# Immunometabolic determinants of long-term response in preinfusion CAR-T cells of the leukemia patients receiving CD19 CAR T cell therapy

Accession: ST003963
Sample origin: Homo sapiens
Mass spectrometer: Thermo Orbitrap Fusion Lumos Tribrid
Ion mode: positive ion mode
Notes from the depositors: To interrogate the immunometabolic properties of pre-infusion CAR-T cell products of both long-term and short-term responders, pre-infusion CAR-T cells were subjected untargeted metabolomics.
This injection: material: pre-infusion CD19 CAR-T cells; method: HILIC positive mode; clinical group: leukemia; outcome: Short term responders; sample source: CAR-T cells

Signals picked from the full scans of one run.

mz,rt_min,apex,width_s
415.0732,6.35,9.5e5,5
406.1157,6.35,8.6e5,6
384.1337,6.35,6.9e5,4
428.0976,6.35,6.8e5,7
196.0459,6.35,4.4e5,4
205.0682,6.35,3.4e5,7
429.0679,6.35,2.7e5,5
473.0316,6.35,2.0e5,4
370.1059,6.35,1.9e5,4
457.1614,6.35,1.8e5,7
278.9869,6.35,1.8e5,8
589.1330,6.35,1.7e5,4
255.0079,6.35,1.7e5,6
501.1988,6.35,1.6e5,6
486.0561,6.35,1.4e5,8
611.1144,6.35,1.4e5,3
251.9697,6.35,1.3e5,6
366.0086,6.35,1.3e5,4
318.9566,6.35,1.2e5,6
213.0232,6.35,1.2e5,4
362.0606,6.35,1.1e5,5
392.0880,6.35,1.1e5,4
302.1035,6.35,9.7e4,13
344.1137,6.35,9.6e4,7
414.0700,6.35,9.6e4,4
310.1146,6.35,9.3e4,54
106.0862,6.36,1.0e6,6
430.1617,6.36,7.0e5,12
276.9898,6.36,5.0e5,8
122.0713,6.36,4.0e5,3
559.1066,6.36,2.8e5,5
581.0885,6.36,2.4e5,5
144.0478,6.36,1.8e5,3
567.1509,6.36,1.4e5,3
537.1247,6.36,1.3e5,5
218.0279,6.36,1.2e5,6
308.0427,6.36,1.2e5,4
220.1809,6.36,1.1e5,5
602.1576,6.36,9.8e4,5
414.1348,6.36,8.9e4,6
431.0653,6.36,8.5e4,5
140.1182,6.37,5.2e5,3
282.0268,6.37,2.2e5,6
329.1572,6.37,1.4e5,13
594.1130,6.37,1.1e5,6
131.0815,6.37,9.8e4,23
140.0682,6.37,1.0e6,10
112.0617,6.37,3.1e5,6
224.1987,6.37,1.1e5,15
384.0426,6.37,8.6e4,6
100.0869,6.38,7.1e5,12
398.0712,6.38,5.8e5,10
217.1047,6.38,3.0e5,22
301.0343,6.38,2.7e5,6
176.0659,6.38,1.7e5,5
572.1308,6.38,1.3e5,5
173.0784,6.38,1.2e5,7
470.0242,6.38,9.3e4,7
153.1135,6.39,2.1e5,4
304.0089,6.39,1.9e5,9
456.0301,6.39,9.2e4,11
268.9985,6.40,1.1e6,5
140.0018,6.40,4.0e5,3
95.0603,6.40,2.9e5,27
351.0015,6.40,1.1e5,4
232.0558,6.41,9.5e5,10
214.0451,6.41,9.1e5,11
333.9729,6.41,1.3e5,22
302.9397,6.41,1.2e5,5
344.9846,6.43,1.2e5,5
280.9543,6.43,1.1e5,6
371.9733,6.43,8.8e4,7
290.0144,6.44,3.8e5,11
314.0588,6.44,2.4e5,5
268.0324,6.44,2.1e5,11
180.9785,6.44,1.9e5,7
331.9809,6.44,1.4e5,10
244.9541,6.44,1.1e5,5
374.9918,6.44,9.7e4,6
225.2076,6.44,9.1e4,12
349.9699,6.44,9.0e4,7
272.0038,6.44,9.0e4,8
317.0334,6.44,3.4e5,7
262.9816,6.44,2.2e5,6
292.0114,6.44,1.2e5,10
128.9535,6.44,9.3e4,6
499.0807,6.44,9.2e4,6
441.1220,6.45,3.4e5,7
419.1402,6.45,2.4e5,8
347.9728,6.45,1.4e5,8
295.0514,6.45,1.1e5,9
170.0811,6.46,8.9e5,12
83.0603,6.46,6.9e5,6
189.0951,6.46,6.5e5,12
158.0124,6.46,2.0e5,7
157.9746,6.46,1.6e5,7
199.0012,6.47,9.2e5,7
131.1178,6.47,8.5e5,10
140.0018,6.47,6.9e5,5
181.0286,6.47,5.2e5,8
167.0485,6.47,2.8e5,7
139.9878,6.47,2.1e5,7
165.0509,6.47,1.6e5,7
248.0297,6.48,4.2e5,3
235.0053,6.48,2.3e5,2
96.9217,6.48,1.9e5,2
84.9112,6.48,1.7e5,4
330.0327,6.48,1.6e5,3
182.9970,6.48,1.5e5,3
204.9787,6.48,1.2e5,2
348.9805,6.48,1.0e5,3
230.0191,6.48,1.0e5,2
157.0971,6.49,5.1e5,4
213.0232,6.49,3.1e5,3
284.9725,6.49,2.9e5,2
220.9527,6.49,1.7e5,2
278.9536,6.49,1.1e5,4
83.0603,6.50,6.2e5,7
202.9692,6.50,5.9e5,3
250.9791,6.50,3.7e5,3
160.9013,6.50,1.9e5,2
346.0066,6.50,1.7e5,3
296.9280,6.50,1.6e5,3
382.9494,6.50,1.1e5,2
205.0042,6.50,9.6e4,10
264.0036,6.51,7.9e5,6
292.8759,6.51,2.9e5,3
120.9662,6.51,2.7e5,3
345.1309,6.51,1.8e5,9
302.9444,6.51,1.7e5,5
348.9559,6.51,1.7e5,3
376.9312,6.51,1.5e5,9
245.9930,6.51,1.4e5,4
274.9099,6.51,1.3e5,9
401.1570,6.51,1.0e5,2
361.9806,6.52,5.9e5,5
398.9233,6.52,5.5e5,3
198.9708,6.52,4.9e5,6
98.0712,6.52,4.5e5,2
496.9006,6.52,3.9e5,3
312.9023,6.52,3.6e5,8
233.0788,6.52,3.4e5,9
314.8982,6.52,1.8e5,8
294.8734,6.52,1.6e5,8
363.9789,6.52,1.4e5,6
327.1207,6.52,1.3e5,9
357.1309,6.52,1.1e5,8
486.7920,6.52,1.1e5,5
189.0524,6.52,9.8e4,9
488.8307,6.52,9.7e4,6
266.9530,6.53,1.1e6,7
364.9299,6.53,5.5e5,6
236.9265,6.53,3.9e5,6
178.8735,6.53,2.7e5,7
408.8248,6.53,2.6e5,5
304.0616,6.53,2.4e5,7
594.8774,6.53,2.1e5,6
243.0015,6.53,2.0e5,7
516.8712,6.53,2.0e5,5
459.9577,6.53,2.0e5,5
79.9896,6.53,1.9e5,6
410.8794,6.53,1.9e5,6
376.1010,6.53,1.6e5,2
394.9046,6.53,1.5e5,8
560.8838,6.53,1.4e5,5
400.9215,6.53,1.2e5,6
596.8763,6.53,1.2e5,5
164.9351,6.53,1.1e5,6
582.7709,6.53,9.9e4,5
234.8090,6.53,9.3e4,6
238.9249,6.53,8.9e4,6
708.8281,6.54,5.4e5,5
320.8770,6.54,2.2e5,4
320.9164,6.54,1.8e5,6
418.8941,6.54,1.6e5,4
557.9342,6.54,1.4e5,5
490.8832,6.54,1.4e5,6
606.7783,6.54,1.3e5,4
122.9245,6.54,1.2e5,5
658.8610,6.54,1.2e5,4
109.9166,6.54,1.2e5,5
531.8242,6.54,1.2e5,4
798.7346,6.54,1.2e5,3
225.9701,6.54,1.0e5,7
586.8091,6.54,1.0e5,5
318.8787,6.55,7.3e5,4
178.2831,6.55,6.4e5,4
506.8017,6.55,5.0e5,4
406.8270,6.55,4.3e5,5
312.8454,6.55,2.5e5,5
165.9303,6.55,2.3e5,6
210.8727,6.55,2.1e5,5
202.0886,6.55,1.5e5,4
514.8334,6.55,1.4e5,4
486.8374,6.55,1.3e5,3
212.8701,6.55,1.2e5,5
194.9457,6.55,1.2e5,5
534.8419,6.55,1.1e5,3
416.8558,6.55,1.0e5,2
612.8090,6.55,1.0e5,3
